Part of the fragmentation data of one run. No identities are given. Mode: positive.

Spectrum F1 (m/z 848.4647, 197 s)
259.120 → 7
299.146 → 5
359.136 → 5
412.166 → 14
412.279 → 6
444.196 → 12
457.253 → 6
466.177 → 7
537.253 → 7
593.276 → 75
594.277 → 25
611.290 → 8
708.341 → 60
709.348 → 27
710.340 → 11
848.463 → 999

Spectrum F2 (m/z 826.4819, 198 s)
100.083 → 111
116.043 → 164
128.082 → 187
156.079 → 514
182.044 → 67
182.098 → 105
213.143 → 280
243.155 → 106
256.177 → 419
331.138 → 104
359.134 → 286
360.137 → 58
383.283 → 999
384.286 → 238
444.191 → 683
445.194 → 153
468.339 → 118
499.260 → 88
571.294 → 358
572.296 → 125
584.313 → 77
826.481 → 208

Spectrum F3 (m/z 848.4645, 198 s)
259.117 → 5
359.132 → 9
412.162 → 14
444.189 → 15
484.187 → 6
537.248 → 9
571.292 → 7
593.275 → 76
594.273 → 19
595.274 → 10
611.287 → 6
708.344 → 51
709.347 → 33
710.340 → 10
848.465 → 999

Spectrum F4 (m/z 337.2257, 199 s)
69.036 → 121
81.038 → 172
83.053 → 132
88.082 → 474
95.056 → 200
98.031 → 313
107.058 → 121
116.044 → 513
119.058 → 96
121.075 → 212
123.091 → 177
135.090 → 153
140.083 → 109
156.115 → 137
170.134 → 120
207.082 → 999
208.086 → 99
252.218 → 236
278.236 → 217
296.248 → 551
319.218 → 97
337.227 → 209

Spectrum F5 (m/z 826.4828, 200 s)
100.083 → 75
116.044 → 195
128.081 → 193
156.080 → 577
182.043 → 72
182.098 → 88
213.143 → 300
243.155 → 129
256.177 → 426
331.140 → 90
359.134 → 274
360.139 → 73
383.283 → 999
384.287 → 224
444.190 → 640
445.194 → 151
468.339 → 98
499.259 → 78
571.294 → 356
572.297 → 119
584.317 → 72
826.482 → 172

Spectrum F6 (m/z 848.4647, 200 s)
207.078 → 7
323.220 → 7
341.197 → 10
359.134 → 11
373.226 → 7
412.156 → 11
412.279 → 12
413.286 → 6
444.192 → 10
483.314 → 25
484.180 → 8
484.315 → 8
490.326 → 10
571.299 → 15
593.275 → 65
594.282 → 34
595.266 → 10
708.342 → 51
709.345 → 33
710.331 → 9
846.586 → 9
848.465 → 999

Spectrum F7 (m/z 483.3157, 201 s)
345.206 → 203
346.209 → 40
481.299 → 18
483.315 → 999

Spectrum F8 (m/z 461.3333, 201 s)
136.051 → 505
137.055 → 50
153.080 → 147
168.081 → 999
169.084 → 111
185.109 → 656
186.112 → 84
323.223 → 579
324.226 → 140

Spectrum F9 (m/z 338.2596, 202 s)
69.035 → 92
81.039 → 87
83.054 → 270
88.081 → 200
93.040 → 77
95.054 → 86
97.072 → 72
98.030 → 912
107.058 → 75
109.073 → 125
111.054 → 59
111.089 → 164
116.044 → 999
121.073 → 103
123.090 → 89
135.092 → 102
149.109 → 122
156.115 → 80
170.131 → 59
224.184 → 78
252.218 → 51
338.259 → 645

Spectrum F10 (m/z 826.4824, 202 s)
100.082 → 96
116.045 → 185
128.082 → 159
156.079 → 474
182.099 → 111
213.143 → 221
243.154 → 204
256.176 → 417
257.180 → 80
359.132 → 211
383.283 → 999
384.284 → 181
444.190 → 641
445.190 → 218
468.337 → 176
483.315 → 763
484.317 → 258
515.347 → 98
571.293 → 276
572.299 → 95
584.322 → 77
826.478 → 225

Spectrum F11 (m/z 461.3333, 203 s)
136.051 → 522
137.055 → 51
153.080 → 137
168.081 → 999
169.084 → 107
185.109 → 626
186.112 → 75
323.223 → 515
324.226 → 117

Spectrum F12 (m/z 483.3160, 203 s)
345.206 → 202
346.210 → 45
481.301 → 16
483.316 → 999

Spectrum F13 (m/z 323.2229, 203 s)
108.053 → 59
136.051 → 773
137.055 → 65
153.079 → 86
168.081 → 999
169.084 → 99
185.109 → 185

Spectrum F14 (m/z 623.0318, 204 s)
269.924 → 36
289.932 → 46
331.945 → 91
351.951 → 64
393.964 → 168
413.971 → 94
415.967 → 99
455.983 → 143
457.979 → 44
475.989 → 181
477.986 → 286
478.985 → 35
540.004 → 777
541.007 → 88
558.015 → 230
623.031 → 999

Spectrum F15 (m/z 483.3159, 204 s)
345.206 → 209
346.209 → 47
481.300 → 24
483.316 → 999

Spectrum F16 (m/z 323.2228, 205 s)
108.053 → 59
136.051 → 780
137.056 → 73
153.080 → 75
168.081 → 999
169.084 → 85
185.109 → 210

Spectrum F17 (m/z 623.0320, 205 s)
289.932 → 52
331.945 → 90
351.952 → 61
353.947 → 38
393.964 → 185
413.971 → 109
415.967 → 103
455.983 → 158
457.980 → 39
475.989 → 169
477.986 → 309
478.985 → 37
540.004 → 781
541.008 → 97
558.015 → 262
623.032 → 999

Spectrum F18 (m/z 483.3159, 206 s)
345.206 → 206
346.209 → 44
481.300 → 21
483.316 → 999

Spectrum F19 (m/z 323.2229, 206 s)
108.053 → 61
136.051 → 785
137.055 → 65
153.079 → 83
168.081 → 999
169.085 → 84
185.109 → 191

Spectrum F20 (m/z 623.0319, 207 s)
289.931 → 47
331.945 → 78
351.952 → 64
393.964 → 152
413.971 → 94
415.967 → 94
455.983 → 137
457.979 → 48
475.990 → 151
477.986 → 272
540.004 → 701
541.007 → 89
558.015 → 244
623.032 → 999

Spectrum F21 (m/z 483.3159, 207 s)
343.190 → 10
345.206 → 214
346.209 → 39
481.299 → 33
483.316 → 999

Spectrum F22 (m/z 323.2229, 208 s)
108.051 → 54
136.051 → 739
137.056 → 67
153.079 → 51
168.081 → 999
169.084 → 88
185.109 → 190

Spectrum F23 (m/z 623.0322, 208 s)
289.932 → 51
331.944 → 90
351.951 → 56
353.947 → 36
393.964 → 159
413.971 → 104
415.966 → 99
455.983 → 155
457.979 → 42
475.990 → 160
477.985 → 294
540.004 → 775
541.008 → 85
558.014 → 248
623.031 → 999

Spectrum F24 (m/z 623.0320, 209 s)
287.935 → 34
289.931 → 71
290.915 → 38
291.928 → 35
311.936 → 38
331.944 → 99
351.951 → 76
353.946 → 41
373.957 → 41
393.964 → 205
395.960 → 36
413.971 → 132
415.966 → 114
455.982 → 182
457.979 → 47
475.990 → 191
477.986 → 349
540.004 → 849
541.007 → 102
558.016 → 284
559.018 → 38
623.032 → 999

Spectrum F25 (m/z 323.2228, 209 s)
69.036 → 74
70.030 → 42
81.037 → 68
93.041 → 61
95.054 → 54
105.040 → 88
107.057 → 47
108.054 → 75
121.074 → 86
131.059 → 40
136.051 → 837
137.052 → 85
145.076 → 45
150.069 → 47
153.077 → 90
168.081 → 999
169.080 → 72
170.130 → 40
185.109 → 199
207.083 → 46
249.133 → 50

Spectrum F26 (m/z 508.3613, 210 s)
122.034 → 84
133.077 → 74
150.105 → 40
161.074 → 295
178.102 → 999
179.088 → 66
179.106 → 124
196.116 → 96
235.115 → 53
266.162 → 367
267.163 → 64
356.249 → 122
374.262 → 48
444.305 → 223
445.309 → 68
476.333 → 313
477.338 → 91

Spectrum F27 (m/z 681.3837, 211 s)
128.082 → 66
156.079 → 177
164.086 → 86
195.041 → 110
198.039 → 31
215.067 → 41
223.036 → 28
248.114 → 144
265.127 → 48
276.110 → 121
283.187 → 63
319.188 → 28
403.217 → 101
439.226 → 169
440.233 → 49
446.296 → 85
530.325 → 34
563.229 → 33
605.275 → 98
606.279 → 33
665.300 → 41
681.383 → 999

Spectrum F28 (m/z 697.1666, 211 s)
99.014 → 62
164.086 → 292
262.130 → 47
290.126 → 249
291.130 → 40
415.114 → 82
417.231 → 60
617.202 → 181
618.203 → 100
618.273 → 119
619.201 → 107
619.275 → 69
661.191 → 999
662.193 → 369
663.188 → 413
664.190 → 149
665.194 → 46
667.301 → 40
678.293 → 85
679.288 → 55
697.168 → 351

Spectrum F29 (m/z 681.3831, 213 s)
128.082 → 86
156.080 → 178
164.085 → 75
195.040 → 70
198.040 → 44
199.041 → 25
215.069 → 39
217.085 → 37
223.038 → 64
224.040 → 26
248.113 → 138
265.129 → 47
276.111 → 111
403.217 → 90
439.224 → 163
440.233 → 36
446.296 → 78
530.318 → 35
605.274 → 111
606.276 → 35
665.296 → 35
681.383 → 999

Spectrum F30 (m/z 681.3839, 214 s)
128.081 → 19
156.080 → 46
164.085 → 33
248.113 → 49
265.128 → 60
276.108 → 56
283.190 → 18
403.216 → 50
439.224 → 159
440.228 → 40
446.296 → 20
505.218 → 18
507.288 → 29
530.316 → 23
563.230 → 39
596.263 → 34
597.272 → 17
605.273 → 134
606.278 → 39
633.272 → 18
665.298 → 30
681.383 → 999

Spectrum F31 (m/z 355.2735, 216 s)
72.010 → 11
99.015 → 83
100.085 → 12
106.044 → 11
109.071 → 14
128.081 → 162
129.087 → 12
137.037 → 15
156.078 → 36
164.084 → 75
165.086 → 12
197.066 → 12
355.274 → 999

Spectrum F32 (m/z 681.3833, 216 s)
125.072 → 16
156.077 → 37
164.086 → 35
248.112 → 50
265.127 → 103
276.111 → 82
403.217 → 46
439.226 → 137
440.228 → 40
505.217 → 24
507.286 → 28
530.323 → 24
563.228 → 50
564.227 → 21
596.268 → 18
605.274 → 218
606.280 → 66
633.272 → 25
665.297 → 75
666.302 → 20
679.373 → 22
681.383 → 999

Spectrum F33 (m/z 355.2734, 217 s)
95.057 → 16
99.014 → 69
100.083 → 16
128.081 → 116
129.086 → 11
137.036 → 11
156.079 → 37
164.087 → 58
171.097 → 11
355.273 → 999

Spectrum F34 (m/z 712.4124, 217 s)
99.014 → 164
164.086 → 999
165.089 → 103
262.131 → 113
290.126 → 875
291.130 → 183
417.232 → 216
418.236 → 73

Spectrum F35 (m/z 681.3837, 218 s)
164.086 → 23
248.114 → 56
265.127 → 89
276.108 → 42
315.148 → 13
403.217 → 34
425.209 → 41
439.225 → 142
440.232 → 26
441.232 → 10
505.214 → 17
507.296 → 22
563.225 → 26
581.236 → 19
605.275 → 141
606.283 → 31
607.278 → 11
665.299 → 38
666.294 → 21
678.261 → 11
679.355 → 12
681.382 → 999

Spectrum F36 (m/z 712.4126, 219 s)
99.015 → 172
164.086 → 999
165.089 → 95
224.149 → 42
262.129 → 144
290.127 → 850
291.131 → 167
417.232 → 212
418.237 → 43

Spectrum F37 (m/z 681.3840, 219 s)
164.087 → 11
248.116 → 18
251.104 → 8
265.128 → 12
276.112 → 26
279.145 → 24
403.217 → 20
425.210 → 120
426.214 → 31
439.227 → 39
505.220 → 7
507.292 → 42
508.296 → 13
563.229 → 15
605.275 → 46
606.280 → 12
607.275 → 5
633.268 → 8
637.396 → 7
665.296 → 20
681.384 → 999

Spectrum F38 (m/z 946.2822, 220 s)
352.161 → 82
421.135 → 182
481.160 → 306
482.166 → 74
609.201 → 252
610.203 → 83
611.200 → 124
669.225 → 999
670.226 → 303
671.221 → 405
672.233 → 150
681.388 → 72
705.199 → 651
706.205 → 180
707.197 → 374
708.200 → 120
709.203 → 85
789.260 → 65
910.298 → 143
911.305 → 99
912.297 → 83
946.282 → 791

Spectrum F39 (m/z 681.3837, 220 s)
248.116 → 8
251.110 → 24
276.112 → 8
279.145 → 27
425.209 → 156
426.213 → 37
427.213 → 7
439.228 → 15
507.289 → 46
508.296 → 14
605.280 → 13
681.383 → 999

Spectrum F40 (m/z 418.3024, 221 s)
70.031 → 110
81.037 → 60
88.046 → 132
93.039 → 74
102.063 → 612
103.066 → 56
105.042 → 56
120.075 → 536
121.037 → 52
123.091 → 55
141.046 → 63
164.084 → 74
297.269 → 146
298.272 → 44
336.276 → 52
350.300 → 325
351.296 → 116
364.313 → 147
382.324 → 999
383.330 → 215
386.273 → 50
418.305 → 133

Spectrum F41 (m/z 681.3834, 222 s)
248.113 → 7
251.110 → 23
279.145 → 27
425.209 → 165
426.214 → 39
439.222 → 7
507.290 → 54
508.291 → 13
681.383 → 999

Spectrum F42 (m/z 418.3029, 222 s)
70.032 → 116
81.038 → 45
88.045 → 98
102.063 → 780
103.066 → 68
119.058 → 63
120.075 → 344
121.076 → 69
164.088 → 40
297.271 → 71
350.297 → 317
351.286 → 110
364.314 → 74
382.324 → 999
383.328 → 247
386.277 → 54
418.300 → 52

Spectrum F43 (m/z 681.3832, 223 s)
251.111 → 23
279.145 → 33
425.209 → 175
426.213 → 37
439.225 → 10
507.291 → 56
508.295 → 19
681.383 → 999

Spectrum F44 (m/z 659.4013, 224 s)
75.011 → 99
85.034 → 100
99.015 → 260
101.031 → 148
111.016 → 364
115.048 → 376
123.091 → 80
137.108 → 115
143.046 → 999
147.093 → 125
155.084 → 97
161.111 → 163
165.106 → 123
175.076 → 185
193.104 → 167
207.120 → 147
211.116 → 161
221.137 → 275
225.132 → 176
229.128 → 126
239.149 → 106
257.161 → 164

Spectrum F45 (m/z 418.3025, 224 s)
70.031 → 47
88.044 → 67
95.056 → 56
102.062 → 625
120.075 → 415
283.252 → 48
322.301 → 43
350.298 → 207
351.282 → 60
364.313 → 95
365.315 → 47
382.324 → 999
383.327 → 245

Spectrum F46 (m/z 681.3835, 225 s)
251.111 → 30
279.144 → 31
425.209 → 181
426.212 → 44
427.215 → 7
507.290 → 56
508.294 → 18
681.383 → 999

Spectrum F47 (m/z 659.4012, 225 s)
75.011 → 93
85.034 → 92
99.015 → 291
101.030 → 162
111.016 → 420
115.048 → 357
123.091 → 86
137.108 → 117
143.046 → 999
147.093 → 145
155.084 → 137
161.111 → 191
165.106 → 112
175.076 → 181
193.104 → 214
207.120 → 120
211.116 → 141
221.137 → 252
225.132 → 177
229.128 → 171
239.148 → 97
257.161 → 185

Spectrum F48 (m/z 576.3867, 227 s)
306.192 → 86
348.204 → 21
400.275 → 27
416.306 → 31
428.272 → 409
429.275 → 90
460.299 → 188
461.302 → 49
478.304 → 18
544.360 → 297
545.361 → 107
573.441 → 26
576.385 → 999

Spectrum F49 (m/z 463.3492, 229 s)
136.051 → 511
137.055 → 55
153.079 → 144
168.081 → 999
169.084 → 114
185.109 → 708
186.112 → 84
323.222 → 317
324.226 → 67
325.238 → 338
326.241 → 65

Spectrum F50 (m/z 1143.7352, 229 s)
485.332 → 999
486.335 → 292
487.337 → 56
681.384 → 334
682.386 → 128

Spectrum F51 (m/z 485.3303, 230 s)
345.205 → 101
346.208 → 19
347.221 → 114
348.225 → 25
483.316 → 25
485.331 → 999

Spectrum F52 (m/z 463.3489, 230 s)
136.051 → 487
137.054 → 54
153.079 → 145
168.081 → 999
169.084 → 95
185.109 → 677
186.112 → 76
323.223 → 253
324.225 → 52
325.238 → 316
326.242 → 64

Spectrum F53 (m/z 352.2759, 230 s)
69.035 → 124
70.032 → 69
81.038 → 53
83.054 → 284
95.056 → 106
97.071 → 121
98.030 → 885
107.057 → 168
109.073 → 190
111.052 → 75
111.090 → 205
116.044 → 999
117.046 → 96
121.074 → 78
123.091 → 132
135.093 → 67
140.082 → 60
149.110 → 114
163.127 → 125
167.120 → 84
177.143 → 49
352.277 → 643

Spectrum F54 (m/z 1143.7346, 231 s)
485.331 → 999
486.335 → 298
487.338 → 50
681.383 → 317
682.386 → 129

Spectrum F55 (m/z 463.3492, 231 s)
136.051 → 495
137.054 → 51
153.080 → 150
168.081 → 999
169.084 → 107
185.109 → 645
186.112 → 69
323.222 → 232
324.225 → 55
325.238 → 296
326.241 → 66

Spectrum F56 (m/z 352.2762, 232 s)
69.036 → 66
70.031 → 47
83.054 → 201
95.055 → 87
97.071 → 136
98.030 → 792
107.057 → 108
109.073 → 153
111.089 → 140
116.043 → 999
117.046 → 71
121.075 → 90
123.091 → 133
125.070 → 69
125.106 → 70
135.093 → 61
149.109 → 133
158.097 → 42
163.126 → 160
167.121 → 48
296.210 → 41
352.276 → 690

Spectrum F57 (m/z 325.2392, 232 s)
93.039 → 70
95.055 → 56
121.075 → 41
136.051 → 717
137.056 → 115
153.080 → 95
168.080 → 999
169.083 → 105
185.109 → 190

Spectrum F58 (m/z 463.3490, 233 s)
136.051 → 526
137.055 → 45
153.080 → 128
168.081 → 999
169.085 → 96
185.109 → 602
186.112 → 63
323.222 → 169
324.225 → 49
325.238 → 321
326.241 → 63

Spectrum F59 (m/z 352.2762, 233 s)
69.035 → 95
83.055 → 214
93.039 → 56
95.056 → 111
97.071 → 137
98.030 → 807
107.057 → 142
109.075 → 91
111.053 → 72
111.089 → 246
116.044 → 999
117.047 → 76
121.074 → 130
123.090 → 126
125.069 → 85
125.107 → 66
135.091 → 102
137.109 → 78
149.109 → 88
163.125 → 113
237.207 → 62
352.276 → 607

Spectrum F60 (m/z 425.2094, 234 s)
105.042 → 78
119.060 → 69
121.040 → 96
121.074 → 69
146.079 → 71
149.112 → 55
157.075 → 105
177.107 → 55
201.108 → 75
207.045 → 100
281.125 → 145
304.288 → 85
309.123 → 97
356.223 → 80
357.227 → 87
365.187 → 643
366.185 → 138
383.195 → 130
384.220 → 66
392.206 → 136
394.207 → 60
425.210 → 999

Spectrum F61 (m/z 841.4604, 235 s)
170.096 → 5
251.109 → 9
397.295 → 6
425.210 → 76
426.214 → 18
439.229 → 31
440.226 → 10
444.193 → 5
667.370 → 20
668.378 → 11
841.460 → 999

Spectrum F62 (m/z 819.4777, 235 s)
75.012 → 53
85.033 → 62
99.015 → 218
101.030 → 45
111.017 → 371
115.049 → 244
137.107 → 81
143.046 → 999
144.051 → 99
157.064 → 43
175.077 → 274
193.104 → 88
207.119 → 71
211.116 → 84
225.132 → 84
229.127 → 178
243.145 → 168
471.290 → 70

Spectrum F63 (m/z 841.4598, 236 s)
143.047 → 6
251.112 → 9
425.210 → 91
426.213 → 21
439.225 → 36
535.322 → 6
667.366 → 28
668.376 → 8
764.403 → 13
841.460 → 999

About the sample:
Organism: Moorena bouillonii
MS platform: impact HD
Latitude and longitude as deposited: 15.16 N, 145.76 E
Material: cyanobacterial biomass
Shrimp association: shrimp
Setting: Saipan
Extract: dichloromethane-methanol (2:1)
Title: Moorena bouillonii extracts
Keywords: Cyanobacterium, Moorena bouillonii
